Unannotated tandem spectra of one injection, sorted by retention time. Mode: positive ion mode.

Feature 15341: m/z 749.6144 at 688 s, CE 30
m/z & norm. int. \\
86.0963 & 36 \\
184.0730 & 999 \\
185.0768 & 296 \\
186.0774 & 224 \\
187.0809 & 20 \\

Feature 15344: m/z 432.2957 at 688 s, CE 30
m/z & norm. int. \\
78.8766 & 279 \\
88.1121 & 999 \\
119.0509 & 315 \\
139.8915 & 313 \\

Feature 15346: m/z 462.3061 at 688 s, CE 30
m/z & norm. int. \\
55.9148 & 727 \\
81.0358 & 798 \\
97.0644 & 814 \\
98.8722 & 803 \\
102.1274 & 999 \\
135.8572 & 839 \\
300.3424 & 711 \\

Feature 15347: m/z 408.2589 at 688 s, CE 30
m/z & norm. int. \\
59.2480 & 848 \\
74.1900 & 918 \\
76.0253 & 999 \\
116.8153 & 866 \\

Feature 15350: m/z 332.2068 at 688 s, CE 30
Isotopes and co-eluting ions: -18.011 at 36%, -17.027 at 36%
m/z & norm. int. \\
88.1122 & 999 \\
169.0854 & 955 \\
313.6261 & 872 \\

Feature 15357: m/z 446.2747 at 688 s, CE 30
m/z & norm. int. \\
60.7980 & 950 \\
78.9862 & 999 \\
80.2818 & 897 \\
94.3088 & 854 \\
96.7064 & 801 \\
97.2138 & 943 \\
108.6672 & 989 \\
132.0709 & 840 \\

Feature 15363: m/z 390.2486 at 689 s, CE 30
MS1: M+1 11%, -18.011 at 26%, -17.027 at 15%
m/z & norm. int. \\
61.0925 & 147 \\
88.1117 & 196 \\
111.9832 & 132 \\
149.0233 & 999 \\
222.2710 & 144 \\
269.9158 & 136 \\

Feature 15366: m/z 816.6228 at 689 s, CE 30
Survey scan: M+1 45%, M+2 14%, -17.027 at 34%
m/z & norm. int. \\
184.0527 & 57 \\
184.0731 & 999 \\
185.0766 & 38 \\
293.3572 & 25 \\
758.5703 & 81 \\

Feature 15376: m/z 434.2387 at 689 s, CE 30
m/z & norm. int. \\
62.7147 & 898 \\
88.1122 & 914 \\
99.0439 & 999 \\

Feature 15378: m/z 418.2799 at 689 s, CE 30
m/z & norm. int. \\
84.1145 & 999 \\
224.8497 & 949 \\
280.0757 & 993 \\
300.2154 & 927 \\

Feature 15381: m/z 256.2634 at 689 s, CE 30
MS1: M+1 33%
m/z & norm. int. \\
60.6654 & 192 \\
111.0438 & 318 \\
119.3458 & 187 \\
125.3211 & 170 \\
191.0941 & 196 \\
256.2626 & 999 \\

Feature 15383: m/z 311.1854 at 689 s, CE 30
m/z & norm. int. \\
53.1381 & 792 \\
63.7133 & 999 \\
137.1815 & 772 \\
267.4383 & 836 \\

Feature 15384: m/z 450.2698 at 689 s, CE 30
m/z & norm. int. \\
58.6880 & 701 \\
60.0805 & 896 \\
65.1725 & 783 \\
72.8712 & 721 \\
86.6293 & 783 \\
88.1120 & 999 \\
167.6689 & 699 \\
366.7423 & 753 \\

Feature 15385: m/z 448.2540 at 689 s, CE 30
m/z & norm. int. \\
60.3249 & 268 \\
67.3621 & 310 \\
69.1748 & 307 \\
82.3502 & 330 \\
88.1118 & 999 \\
136.3447 & 271 \\
180.1029 & 272 \\
206.6485 & 329 \\
267.6570 & 302 \\
387.8617 & 300 \\

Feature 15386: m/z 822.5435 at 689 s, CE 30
m/z & norm. int. \\
86.0964 & 34 \\
184.0732 & 999 \\

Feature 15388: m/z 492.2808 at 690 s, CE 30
m/z & norm. int. \\
63.9754 & 679 \\
88.6500 & 580 \\
101.6242 & 581 \\
102.1277 & 999 \\
302.6236 & 644 \\
317.4285 & 723 \\

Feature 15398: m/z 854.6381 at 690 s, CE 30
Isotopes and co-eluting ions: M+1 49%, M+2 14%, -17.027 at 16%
m/z & norm. int. \\
184.0731 & 999 \\
310.8923 & 64 \\
327.7982 & 62 \\
427.8033 & 60 \\
476.9920 & 66 \\
654.1855 & 56 \\

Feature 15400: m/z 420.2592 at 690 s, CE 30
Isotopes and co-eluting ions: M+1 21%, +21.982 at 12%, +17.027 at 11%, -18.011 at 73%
m/z & norm. int. \\
50.1760 & 709 \\
65.2458 & 712 \\
95.1915 & 999 \\
99.9394 & 813 \\
218.6745 & 856 \\
380.5253 & 903 \\
406.6990 & 850 \\

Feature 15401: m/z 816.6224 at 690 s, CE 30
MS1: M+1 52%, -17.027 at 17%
m/z & norm. int. \\
86.0965 & 27 \\
146.9811 & 93 \\
184.0731 & 999 \\
185.0768 & 119 \\
588.5356 & 22 \\
613.5184 & 40 \\
635.5044 & 99 \\
759.5677 & 56 \\

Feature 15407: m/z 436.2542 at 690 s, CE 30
m/z & norm. int. \\
99.0443 & 398 \\
149.0240 & 999 \\
193.0323 & 338 \\
210.9030 & 369 \\
269.7351 & 297 \\
330.7699 & 356 \\
410.0609 & 379 \\

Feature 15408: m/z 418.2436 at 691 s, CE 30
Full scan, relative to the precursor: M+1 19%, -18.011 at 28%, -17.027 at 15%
m/z & norm. int. \\
56.2098 & 493 \\
88.1121 & 999 \\
96.7226 & 427 \\
368.2388 & 440 \\

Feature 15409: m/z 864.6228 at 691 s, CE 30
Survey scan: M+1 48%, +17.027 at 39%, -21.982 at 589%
m/z & norm. int. \\
170.0576 & 389 \\
184.0740 & 581 \\
353.3058 & 334 \\
363.7919 & 141 \\
637.5206 & 999 \\

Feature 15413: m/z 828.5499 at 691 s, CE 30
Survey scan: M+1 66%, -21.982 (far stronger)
m/z & norm. int. \\
113.0031 & 243 \\
145.8496 & 296 \\
157.9134 & 281 \\
161.9995 & 238 \\
184.0738 & 999 \\
339.6818 & 268 \\
472.8431 & 295 \\
551.5153 & 273 \\
828.5439 & 288 \\

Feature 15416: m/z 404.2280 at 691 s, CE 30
m/z & norm. int. \\
88.1120 & 999 \\
97.0647 & 853 \\
99.0441 & 869 \\
170.0078 & 741 \\

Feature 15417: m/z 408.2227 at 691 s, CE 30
m/z & norm. int. \\
57.7114 & 959 \\
60.4962 & 936 \\
131.7163 & 990 \\
245.1654 & 956 \\
267.6464 & 893 \\
280.7435 & 999 \\
328.5766 & 892 \\

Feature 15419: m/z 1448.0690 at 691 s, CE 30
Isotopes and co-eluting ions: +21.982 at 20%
m/z & norm. int. \\
184.0730 & 999 \\
185.0764 & 61 \\
363.9662 & 30 \\
758.5870 & 37 \\
759.5688 & 63 \\
833.8213 & 32 \\
1303.5033 & 33 \\

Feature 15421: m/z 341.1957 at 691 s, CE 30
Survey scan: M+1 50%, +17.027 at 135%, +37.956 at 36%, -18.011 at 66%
m/z & norm. int. \\
55.4281 & 939 \\
67.8600 & 982 \\
83.1160 & 959 \\
105.1112 & 902 \\
113.6678 & 927 \\
203.2178 & 999 \\

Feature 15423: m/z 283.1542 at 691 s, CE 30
m/z & norm. int. \\
60.0435 & 916 \\
87.9784 & 932 \\
133.0009 & 951 \\
151.1539 & 889 \\
162.9043 & 947 \\
163.8014 & 948 \\
200.9756 & 998 \\
249.8257 & 985 \\
260.1851 & 999 \\
272.2844 & 949 \\

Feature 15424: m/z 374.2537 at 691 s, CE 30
m/z & norm. int. \\
50.0751 & 999 \\
53.0374 & 727 \\
66.8527 & 796 \\
77.6734 & 829 \\
104.1497 & 859 \\
242.7577 & 880 \\

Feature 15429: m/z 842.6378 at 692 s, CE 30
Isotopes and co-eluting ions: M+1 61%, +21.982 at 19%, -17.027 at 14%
m/z & norm. int. \\
184.0731 & 999 \\
392.2399 & 33 \\
582.0388 & 37 \\
659.5001 & 57 \\
784.5806 & 59 \\

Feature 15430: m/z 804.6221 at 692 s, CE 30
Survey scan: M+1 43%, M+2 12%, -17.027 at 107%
m/z & norm. int. \\
86.0967 & 42 \\
93.8654 & 36 \\
139.9662 & 36 \\
184.0730 & 999 \\
582.6055 & 44 \\
661.8323 & 41 \\
746.5605 & 58 \\

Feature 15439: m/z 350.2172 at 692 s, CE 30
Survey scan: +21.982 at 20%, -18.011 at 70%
m/z & norm. int. \\
86.0620 & 967 \\
88.1121 & 999 \\
91.0221 & 963 \\
120.1106 & 979 \\

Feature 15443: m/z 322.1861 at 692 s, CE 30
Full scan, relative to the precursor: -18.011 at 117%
m/z & norm. int. \\
61.1636 & 975 \\
101.8841 & 965 \\
130.1390 & 999 \\

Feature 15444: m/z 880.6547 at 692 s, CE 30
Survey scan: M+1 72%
m/z & norm. int. \\
118.7442 & 123 \\
143.7834 & 124 \\
184.0730 & 999 \\
217.1372 & 141 \\
240.3524 & 150 \\
305.9797 & 188 \\
363.6102 & 134 \\

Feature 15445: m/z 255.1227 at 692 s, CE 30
m/z & norm. int. \\
63.9699 & 948 \\
64.8033 & 855 \\
185.1456 & 999 \\
200.3058 & 941 \\

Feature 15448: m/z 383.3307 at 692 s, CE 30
m/z & norm. int. \\
62.7780 & 235 \\
88.9514 & 284 \\
93.7972 & 242 \\
105.7081 & 231 \\
116.3686 & 260 \\
196.4938 & 224 \\
328.4615 & 245 \\
383.3301 & 999 \\

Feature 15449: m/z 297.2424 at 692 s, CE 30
m/z & norm. int. \\
57.4483 & 792 \\
63.7436 & 876 \\
70.0075 & 903 \\
123.6870 & 747 \\
202.3015 & 850 \\
227.1986 & 999 \\
250.7097 & 825 \\
294.5689 & 820 \\

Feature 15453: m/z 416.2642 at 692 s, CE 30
m/z & norm. int. \\
59.3887 & 795 \\
88.5792 & 897 \\
99.9623 & 815 \\
144.0155 & 999 \\
211.3488 & 795 \\
332.7336 & 771 \\

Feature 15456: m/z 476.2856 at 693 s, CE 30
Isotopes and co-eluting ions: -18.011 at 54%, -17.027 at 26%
m/z & norm. int. \\
73.0852 & 790 \\
81.0998 & 936 \\
120.0067 & 999 \\
123.0804 & 930 \\
305.7841 & 884 \\
331.1503 & 890 \\

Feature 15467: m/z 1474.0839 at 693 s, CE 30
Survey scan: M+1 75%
m/z & norm. int. \\
184.0732 & 999 \\
185.0768 & 63 \\
758.5705 & 71 \\
759.5732 & 66 \\

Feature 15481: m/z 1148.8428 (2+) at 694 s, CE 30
m/z & norm. int. \\
184.0732 & 999 \\
228.3035 & 61 \\
490.3328 & 136 \\
597.4859 & 166 \\
721.4780 & 172 \\
758.5737 & 160 \\
759.5858 & 65 \\
780.5553 & 323 \\
781.5579 & 105 \\
1148.8394 & 99 \\

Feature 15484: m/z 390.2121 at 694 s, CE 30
m/z & norm. int. \\
101.2048 & 143 \\
107.0566 & 136 \\
137.4595 & 132 \\
149.0231 & 999 \\
181.4016 & 138 \\
275.6152 & 139 \\

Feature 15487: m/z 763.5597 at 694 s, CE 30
m/z & norm. int. \\
86.0963 & 140 \\
144.1086 & 88 \\
184.0731 & 999 \\
185.0770 & 276 \\
186.0782 & 392 \\

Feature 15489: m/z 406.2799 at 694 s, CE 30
m/z & norm. int. \\
115.0936 & 762 \\
152.3070 & 882 \\
334.7039 & 999 \\

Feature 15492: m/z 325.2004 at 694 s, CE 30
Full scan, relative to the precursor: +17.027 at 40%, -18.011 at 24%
m/z & norm. int. \\
65.5155 & 999 \\
84.5965 & 982 \\

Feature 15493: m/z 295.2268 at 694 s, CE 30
m/z & norm. int. \\
55.8030 & 877 \\
67.9818 & 798 \\
74.7158 & 837 \\
77.8148 & 866 \\
80.4982 & 900 \\
115.0955 & 878 \\
145.5796 & 999 \\

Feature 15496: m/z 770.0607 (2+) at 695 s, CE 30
m/z & norm. int. \\
184.0731 & 999 \\
185.0771 & 57 \\
490.3293 & 105 \\
575.5016 & 41 \\
586.4896 & 72 \\
597.4866 & 66 \\
721.4732 & 107 \\
758.5728 & 39 \\
780.5460 & 120 \\
781.5569 & 52 \\

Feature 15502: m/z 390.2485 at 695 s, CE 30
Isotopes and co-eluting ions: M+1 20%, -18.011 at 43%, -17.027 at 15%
m/z & norm. int. \\
52.9345 & 134 \\
71.0855 & 135 \\
141.9035 & 139 \\
149.0230 & 999 \\

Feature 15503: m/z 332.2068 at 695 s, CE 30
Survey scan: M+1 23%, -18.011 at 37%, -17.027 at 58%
m/z & norm. int. \\
57.3548 & 752 \\
65.4622 & 866 \\
77.8283 & 810 \\
169.0858 & 999 \\
195.1920 & 861 \\
315.5476 & 859 \\

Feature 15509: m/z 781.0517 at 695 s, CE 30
m/z & norm. int. \\
86.0962 & 208 \\
95.0852 & 33 \\
146.9816 & 999 \\
453.2375 & 49 \\
575.5031 & 269 \\
576.5058 & 103 \\
597.4850 & 463 \\
598.4880 & 183 \\
721.4774 & 279 \\
722.4810 & 121 \\

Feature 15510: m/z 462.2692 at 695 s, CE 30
m/z & norm. int. \\
58.0226 & 999 \\
78.6871 & 856 \\

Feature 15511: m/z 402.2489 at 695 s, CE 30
m/z & norm. int. \\
60.8765 & 596 \\
88.1121 & 999 \\
95.8385 & 696 \\

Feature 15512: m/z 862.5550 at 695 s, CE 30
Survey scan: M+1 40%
m/z & norm. int. \\
112.8818 & 190 \\
146.9814 & 999 \\
184.0743 & 603 \\
575.5065 & 445 \\
597.4870 & 682 \\
721.4849 & 778 \\
780.5514 & 898 \\

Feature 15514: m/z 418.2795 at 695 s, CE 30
m/z & norm. int. \\
59.1899 & 999 \\
160.8531 & 802 \\
171.6797 & 766 \\
289.4751 & 833 \\
363.5114 & 955 \\

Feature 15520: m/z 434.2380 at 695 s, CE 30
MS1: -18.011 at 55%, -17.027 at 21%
m/z & norm. int. \\
88.1119 & 921 \\
252.9673 & 753 \\
382.2317 & 748 \\
423.1631 & 999 \\

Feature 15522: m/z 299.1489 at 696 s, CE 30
m/z & norm. int. \\
70.3305 & 999 \\
87.6565 & 943 \\

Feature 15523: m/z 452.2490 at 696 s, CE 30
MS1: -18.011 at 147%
m/z & norm. int. \\
125.8691 & 752 \\
128.4489 & 676 \\
128.9389 & 759 \\
133.0867 & 999 \\
148.2836 & 696 \\

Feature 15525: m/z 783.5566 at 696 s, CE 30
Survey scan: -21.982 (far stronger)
m/z & norm. int. \\
86.0961 & 34 \\
146.9820 & 44 \\
184.0731 & 999 \\
614.5238 & 30 \\

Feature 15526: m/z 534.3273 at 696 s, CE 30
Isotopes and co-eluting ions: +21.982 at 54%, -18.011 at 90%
m/z & norm. int. \\
64.2291 & 817 \\
71.1102 & 919 \\
74.1982 & 999 \\
77.8307 & 825 \\
122.0131 & 874 \\
158.2756 & 760 \\

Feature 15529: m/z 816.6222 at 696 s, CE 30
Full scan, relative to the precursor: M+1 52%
m/z & norm. int. \\
184.0732 & 999 \\
758.5685 & 89 \\

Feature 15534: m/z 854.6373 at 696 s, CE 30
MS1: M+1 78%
m/z & norm. int. \\
97.0450 & 50 \\
184.0731 & 999 \\
232.9249 & 51 \\
290.9727 & 46 \\
443.6907 & 53 \\
618.2786 & 50 \\

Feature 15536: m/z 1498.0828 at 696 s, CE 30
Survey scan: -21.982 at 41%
m/z & norm. int. \\
184.0732 & 999 \\
185.0768 & 22 \\
758.5673 & 113 \\

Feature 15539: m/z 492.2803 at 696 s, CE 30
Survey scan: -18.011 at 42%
m/z & norm. int. \\
130.1251 & 861 \\
255.9124 & 977 \\
461.8073 & 999 \\

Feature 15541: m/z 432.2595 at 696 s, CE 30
m/z & norm. int. \\
62.0952 & 780 \\
86.1033 & 677 \\
88.1119 & 999 \\
333.4121 & 751 \\

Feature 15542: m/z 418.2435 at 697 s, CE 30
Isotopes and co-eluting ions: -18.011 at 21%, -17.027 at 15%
m/z & norm. int. \\
177.1282 & 999 \\
179.6393 & 887 \\
186.4483 & 936 \\

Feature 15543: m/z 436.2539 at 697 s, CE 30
m/z & norm. int. \\
61.9176 & 496 \\
75.0476 & 439 \\
80.9282 & 557 \\
123.1294 & 480 \\
149.0233 & 999 \\
157.9724 & 474 \\
239.8759 & 533 \\
304.2231 & 499 \\
426.8959 & 569 \\

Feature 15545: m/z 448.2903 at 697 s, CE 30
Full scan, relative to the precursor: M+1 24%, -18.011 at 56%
m/z & norm. int. \\
54.0518 & 361 \\
63.5877 & 420 \\
88.1122 & 999 \\
219.4093 & 440 \\
266.2447 & 479 \\
284.4057 & 407 \\

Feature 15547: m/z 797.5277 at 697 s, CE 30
m/z & norm. int. \\
86.0962 & 37 \\
184.0732 & 999 \\
185.0765 & 108 \\

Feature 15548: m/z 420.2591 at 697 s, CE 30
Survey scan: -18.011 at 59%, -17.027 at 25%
m/z & norm. int. \\
69.0908 & 931 \\
86.0425 & 804 \\
96.0831 & 804 \\
136.8613 & 999 \\
314.2500 & 874 \\

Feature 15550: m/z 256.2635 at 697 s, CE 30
m/z & norm. int. \\
103.0683 & 174 \\
111.0441 & 253 \\
248.1831 & 177 \\
256.2633 & 999 \\

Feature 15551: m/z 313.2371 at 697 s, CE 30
m/z & norm. int. \\
86.5481 & 925 \\
124.9481 & 913 \\
161.2934 & 875 \\
183.6686 & 999 \\
217.6158 & 887 \\
279.5318 & 998 \\
301.0445 & 860 \\

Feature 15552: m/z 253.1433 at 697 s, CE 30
m/z & norm. int. \\
58.3242 & 919 \\
58.9668 & 727 \\
101.5240 & 738 \\
104.8152 & 999 \\
135.4992 & 857 \\

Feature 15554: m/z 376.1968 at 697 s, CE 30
m/z & norm. int. \\
88.1119 & 949 \\
92.8621 & 757 \\
99.0439 & 999 \\
132.0015 & 669 \\
193.9471 & 649 \\
220.8446 & 721 \\
231.0962 & 699 \\
267.8935 & 725 \\

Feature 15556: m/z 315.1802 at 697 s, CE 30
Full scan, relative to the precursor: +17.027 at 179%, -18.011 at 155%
m/z & norm. int. \\
52.1058 & 928 \\
58.7187 & 989 \\
61.2765 & 996 \\
67.5384 & 852 \\
72.7726 & 946 \\
81.8358 & 999 \\
127.8200 & 963 \\
130.8552 & 929 \\
155.4832 & 983 \\

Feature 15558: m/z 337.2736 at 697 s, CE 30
m/z & norm. int. \\
57.7757 & 963 \\
61.7140 & 953 \\
63.6424 & 904 \\
184.5160 & 999 \\

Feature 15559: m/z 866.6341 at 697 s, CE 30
m/z & norm. int. \\
92.0120 & 132 \\
135.0237 & 131 \\
184.0731 & 999 \\
209.9553 & 128 \\
315.0123 & 120 \\
326.8943 & 125 \\
335.4018 & 132 \\
611.2855 & 139 \\

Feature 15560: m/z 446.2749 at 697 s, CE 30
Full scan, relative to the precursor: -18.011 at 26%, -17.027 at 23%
m/z & norm. int. \\
55.2059 & 580 \\
88.1123 & 999 \\
105.8135 & 505 \\
109.3669 & 627 \\
265.5921 & 599 \\

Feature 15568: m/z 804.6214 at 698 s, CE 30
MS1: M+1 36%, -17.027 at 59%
m/z & norm. int. \\
105.4381 & 53 \\
132.4178 & 51 \\
184.0732 & 999 \\
384.0226 & 57 \\
683.8383 & 61 \\

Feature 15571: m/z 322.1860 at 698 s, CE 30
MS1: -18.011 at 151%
m/z & norm. int. \\
60.0607 & 842 \\
99.0826 & 841 \\
139.8780 & 898 \\
237.8690 & 999 \\

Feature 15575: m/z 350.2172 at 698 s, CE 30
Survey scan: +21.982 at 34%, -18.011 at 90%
m/z & norm. int. \\
113.8559 & 845 \\
127.8958 & 999 \\
272.7169 & 763 \\
328.6547 & 824 \\

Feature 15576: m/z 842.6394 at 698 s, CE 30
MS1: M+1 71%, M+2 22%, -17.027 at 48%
m/z & norm. int. \\
184.0731 & 999 \\
269.2787 & 59 \\
648.2393 & 71 \\
659.4999 & 93 \\

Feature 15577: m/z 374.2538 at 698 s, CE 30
m/z & norm. int. \\
88.1121 & 999 \\
102.0611 & 530 \\
142.0135 & 448 \\
322.9159 & 449 \\
355.7182 & 479 \\

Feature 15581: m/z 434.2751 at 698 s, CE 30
m/z & norm. int. \\
52.9397 & 757 \\
56.3078 & 675 \\
73.5819 & 741 \\
127.3027 & 739 \\
140.1490 & 999 \\
239.8844 & 719 \\
273.4212 & 792 \\

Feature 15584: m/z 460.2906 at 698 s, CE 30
m/z & norm. int. \\
78.0230 & 569 \\
119.0855 & 640 \\
159.0651 & 999 \\
228.8989 & 490 \\
347.3012 & 469 \\
383.3139 & 558 \\

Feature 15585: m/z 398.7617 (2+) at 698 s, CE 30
m/z & norm. int. \\
111.1167 & 999 \\
130.6590 & 981 \\
148.9516 & 960 \\
188.7156 & 973 \\

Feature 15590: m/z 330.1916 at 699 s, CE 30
m/z & norm. int. \\
58.9659 & 936 \\
88.1123 & 858 \\
109.0645 & 999 \\
195.9146 & 891 \\
208.2305 & 901 \\
273.7894 & 982 \\
287.8216 & 880 \\

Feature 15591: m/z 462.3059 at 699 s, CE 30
m/z & norm. int. \\
157.0850 & 999 \\
162.1832 & 961 \\

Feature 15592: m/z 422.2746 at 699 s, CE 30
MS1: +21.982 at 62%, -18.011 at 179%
m/z & norm. int. \\
56.7968 & 864 \\
64.8954 & 842 \\
71.7916 & 875 \\
81.8181 & 999 \\
89.2399 & 835 \\
93.2611 & 899 \\
408.7615 & 963 \\

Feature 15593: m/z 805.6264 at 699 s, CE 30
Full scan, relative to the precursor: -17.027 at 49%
m/z & norm. int. \\
86.0965 & 185 \\
146.9822 & 334 \\
184.0732 & 999 \\
273.1292 & 85 \\
564.9727 & 87 \\
601.5204 & 99 \\
623.5012 & 286 \\
729.6653 & 79 \\
740.3514 & 87 \\
747.5029 & 91 \\

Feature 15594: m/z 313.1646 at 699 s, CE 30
m/z & norm. int. \\
63.6547 & 807 \\
77.9858 & 999 \\
152.6643 & 867 \\
169.0853 & 882 \\
292.0409 & 891 \\

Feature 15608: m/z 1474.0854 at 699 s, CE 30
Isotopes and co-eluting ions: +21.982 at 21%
m/z & norm. int. \\
184.0730 & 999 \\
210.8780 & 56 \\
318.9073 & 54 \\
326.2234 & 59 \\
406.7065 & 55 \\
612.7242 & 56 \\
758.5783 & 104 \\

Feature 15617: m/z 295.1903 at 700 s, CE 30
m/z & norm. int. \\
61.4824 & 732 \\
80.4924 & 999 \\
88.9828 & 830 \\
103.4232 & 834 \\
106.3315 & 755 \\

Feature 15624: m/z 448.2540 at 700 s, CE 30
m/z & norm. int. \\
58.7190 & 302 \\
64.3283 & 269 \\
65.7140 & 228 \\
88.1120 & 999 \\
316.3337 & 272 \\

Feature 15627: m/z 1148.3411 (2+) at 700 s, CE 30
m/z & norm. int. \\
184.0730 & 999 \\
545.9291 & 530 \\
1356.1920 & 547 \\

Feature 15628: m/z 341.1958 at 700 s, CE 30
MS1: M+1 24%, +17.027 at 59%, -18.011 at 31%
m/z & norm. int. \\
65.0059 & 879 \\
123.2729 & 999 \\
155.5997 & 821 \\
185.5263 & 794 \\

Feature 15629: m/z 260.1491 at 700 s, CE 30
m/z & norm. int. \\
62.7495 & 927 \\
63.8932 & 937 \\
134.8073 & 999 \\
156.1994 & 951 \\

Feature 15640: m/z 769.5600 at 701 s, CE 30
m/z & norm. int. \\
86.0960 & 95 \\
146.9817 & 383 \\
170.0576 & 111 \\
184.0734 & 999 \\
586.4998 & 133 \\
601.5204 & 254 \\
627.5350 & 78 \\
628.5293 & 202 \\
710.4876 & 110 \\
769.5566 & 105 \\

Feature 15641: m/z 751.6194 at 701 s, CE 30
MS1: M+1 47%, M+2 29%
m/z & norm. int. \\
184.0733 & 999 \\
184.1699 & 104 \\
202.1084 & 40 \\
302.1971 & 59 \\
327.2902 & 34 \\
368.3519 & 332 \\
369.3564 & 296 \\
611.5084 & 49 \\
652.5341 & 89 \\
751.6222 & 39 \\

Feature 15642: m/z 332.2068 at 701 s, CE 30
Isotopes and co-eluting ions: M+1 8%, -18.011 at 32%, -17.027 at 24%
m/z & norm. int. \\
81.1713 & 999 \\
193.3105 & 937 \\
300.0617 & 874 \\

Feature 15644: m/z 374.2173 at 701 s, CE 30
m/z & norm. int. \\
58.7997 & 999 \\
59.0604 & 995 \\
59.6390 & 908 \\
370.6179 & 946 \\

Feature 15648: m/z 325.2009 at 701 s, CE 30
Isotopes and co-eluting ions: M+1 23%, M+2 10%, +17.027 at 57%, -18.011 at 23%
m/z & norm. int. \\
242.2787 & 999 \\
293.9376 & 920 \\

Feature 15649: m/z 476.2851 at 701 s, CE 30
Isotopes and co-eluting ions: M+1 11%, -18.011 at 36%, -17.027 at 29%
m/z & norm. int. \\
59.0603 & 999 \\
67.6417 & 536 \\
88.1119 & 688 \\
182.2804 & 546 \\
201.6005 & 561 \\

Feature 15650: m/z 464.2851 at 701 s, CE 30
m/z & norm. int. \\
70.9999 & 999 \\
116.8704 & 939 \\
221.8129 & 991 \\
247.7289 & 868 \\

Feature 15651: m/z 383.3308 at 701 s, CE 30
m/z & norm. int. \\
104.0882 & 302 \\
312.2720 & 290 \\
332.0991 & 284 \\
372.9227 & 307 \\
383.3286 & 999 \\

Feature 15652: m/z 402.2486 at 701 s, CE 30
m/z & norm. int. \\
83.0188 & 648 \\
88.1117 & 999 \\
102.1280 & 634 \\
164.8066 & 651 \\
373.3676 & 616 \\

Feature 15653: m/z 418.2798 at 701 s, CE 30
m/z & norm. int. \\
66.0508 & 425 \\
88.1121 & 999 \\
222.9686 & 429 \\
259.3013 & 358 \\
275.1722 & 348 \\

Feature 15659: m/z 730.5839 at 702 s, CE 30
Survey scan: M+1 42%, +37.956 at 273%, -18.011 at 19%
m/z & norm. int. \\
93.0696 & 253 \\
184.0738 & 268 \\
215.9214 & 201 \\
249.0692 & 203 \\
250.2531 & 999 \\
298.0613 & 215 \\
463.0511 & 208 \\
483.6769 & 208 \\
589.5112 & 672 \\

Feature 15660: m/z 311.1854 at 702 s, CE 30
m/z & norm. int. \\
79.4438 & 836 \\
89.3273 & 805 \\
109.6269 & 999 \\
308.0608 & 923 \\

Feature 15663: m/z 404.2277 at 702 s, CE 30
m/z & norm. int. \\
50.6559 & 501 \\
53.0044 & 513 \\
60.8820 & 490 \\
63.3777 & 522 \\
70.1446 & 680 \\
85.7537 & 656 \\
88.1121 & 999 \\
163.0342 & 554 \\

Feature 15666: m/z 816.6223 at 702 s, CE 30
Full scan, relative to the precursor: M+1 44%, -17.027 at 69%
m/z & norm. int. \\
99.5424 & 25 \\
164.9120 & 21 \\
184.0731 & 999 \\
262.4149 & 24 \\
270.5828 & 27 \\
281.3786 & 21 \\
758.5615 & 52 \\

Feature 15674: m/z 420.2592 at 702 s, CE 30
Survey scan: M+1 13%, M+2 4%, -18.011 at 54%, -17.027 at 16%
m/z & norm. int. \\
223.0610 & 999 \\
373.7278 & 915 \\

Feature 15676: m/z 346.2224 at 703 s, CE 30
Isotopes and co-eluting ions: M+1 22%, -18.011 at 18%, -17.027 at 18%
m/z & norm. int. \\
52.6560 & 882 \\
62.7612 & 875 \\
93.2235 & 901 \\
118.3863 & 974 \\
137.6633 & 992 \\
182.3210 & 999 \\

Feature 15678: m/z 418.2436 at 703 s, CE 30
m/z & norm. int. \\
76.0176 & 547 \\
88.1119 & 999 \\
99.0440 & 653 \\
102.1274 & 560 \\
156.9692 & 504 \\
337.8097 & 584 \\

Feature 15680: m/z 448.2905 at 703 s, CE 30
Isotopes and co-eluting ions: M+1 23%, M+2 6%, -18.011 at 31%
m/z & norm. int. \\
63.8838 & 278 \\
67.9711 & 295 \\
88.1119 & 999 \\
94.8831 & 294 \\
409.2394 & 250 \\

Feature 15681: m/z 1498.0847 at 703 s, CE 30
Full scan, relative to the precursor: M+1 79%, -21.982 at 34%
m/z & norm. int. \\
184.0729 & 999 \\
247.0838 & 95 \\

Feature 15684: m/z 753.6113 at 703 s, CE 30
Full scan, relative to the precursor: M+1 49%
m/z & norm. int. \\
86.0962 & 24 \\
184.0733 & 999 \\

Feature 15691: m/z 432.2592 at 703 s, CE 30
m/z & norm. int. \\
85.9221 & 332 \\
87.9995 & 364 \\
88.1122 & 999 \\
226.0570 & 366 \\
343.8748 & 360 \\

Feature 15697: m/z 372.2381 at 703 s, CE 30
m/z & norm. int. \\
53.1268 & 338 \\
64.2099 & 317 \\
64.5007 & 324 \\
88.1121 & 999 \\
101.4188 & 320 \\
119.1430 & 412 \\
130.6544 & 328 \\
134.0792 & 323 \\
144.5478 & 331 \\
173.2485 & 317 \\

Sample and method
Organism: Caenorhabditis elegans
Acquired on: Thermo Orbitrap ID-X Tribrid
Medium: NGM plates with OP50, 51 mM NaCl
Material: whole worms (day 1 adults)
Time: day 1 adult
Method: positive mode lipidomics, C18
Genotype: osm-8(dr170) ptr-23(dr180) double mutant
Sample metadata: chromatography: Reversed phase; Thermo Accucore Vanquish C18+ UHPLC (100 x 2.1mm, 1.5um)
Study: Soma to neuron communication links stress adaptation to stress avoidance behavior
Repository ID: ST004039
